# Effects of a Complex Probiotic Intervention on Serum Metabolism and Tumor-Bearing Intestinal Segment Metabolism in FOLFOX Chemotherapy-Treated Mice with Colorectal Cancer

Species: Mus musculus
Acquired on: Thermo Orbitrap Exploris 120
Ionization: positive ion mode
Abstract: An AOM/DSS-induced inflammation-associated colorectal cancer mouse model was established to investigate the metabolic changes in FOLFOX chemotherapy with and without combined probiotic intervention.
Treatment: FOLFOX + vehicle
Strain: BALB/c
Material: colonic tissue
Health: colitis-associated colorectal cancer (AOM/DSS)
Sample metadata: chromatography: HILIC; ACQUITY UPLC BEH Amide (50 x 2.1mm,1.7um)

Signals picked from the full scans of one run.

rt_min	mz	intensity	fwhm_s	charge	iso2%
3.76	296.009	1.3e5	6	-	-
3.76	253.999	1.3e5	5	-	-
3.76	273.167	1.1e5	3	-	-
3.76	281.106	1.0e5	19	-	-
3.76	368.041	9.9e4	7	-	-
3.77	198.038	1.5e6	4	-	-
3.77	136.064	1.4e6	4	-	-
3.77	170.092	1.2e6	17	1	15
3.77	214.006	1.2e6	6	-	-
3.77	102.055	1.1e6	4	-	-
3.77	361.059	1.0e6	4	1	-
3.77	159.076	9.9e5	7	-	-
3.77	367.073	8.6e5	4	-	-
3.77	213.098	7.2e5	27	-	-
3.77	383.041	7.1e5	4	-	-
3.77	89.055	7.1e5	4	-	-
3.77	153.071	7.1e5	4	-	-
3.77	214.059	6.0e5	4	-	-
3.77	389.055	5.9e5	4	-	-
3.77	147.113	5.7e5	16	-	-
3.77	220.020	5.3e5	6	-	-
3.77	578.305	5.0e5	4	1	-
3.77	375.198	4.0e5	4	-	-
3.77	107.065	4.0e5	4	-	-
3.77	284.135	3.6e5	8	-	-
3.77	270.119	3.0e5	9	-	-
3.77	227.114	2.7e5	35	-	-
3.77	399.016	2.6e5	4	-	-
3.77	429.062	2.6e5	3	-	-
3.77	220.072	2.5e5	14	-	-
3.77	405.029	2.5e5	4	-	-
3.77	158.092	2.4e5	20	-	-
3.77	185.032	2.4e5	4	-	-
3.77	318.177	2.3e5	4	-	-
3.77	360.224	2.2e5	7	-	-
3.77	401.214	2.1e5	4	-	-
3.77	149.058	2.1e5	3	-	-
3.77	377.035	2.1e5	4	-	-
3.77	385.128	2.0e5	10	-	-
3.77	339.064	2.0e5	3	-	-
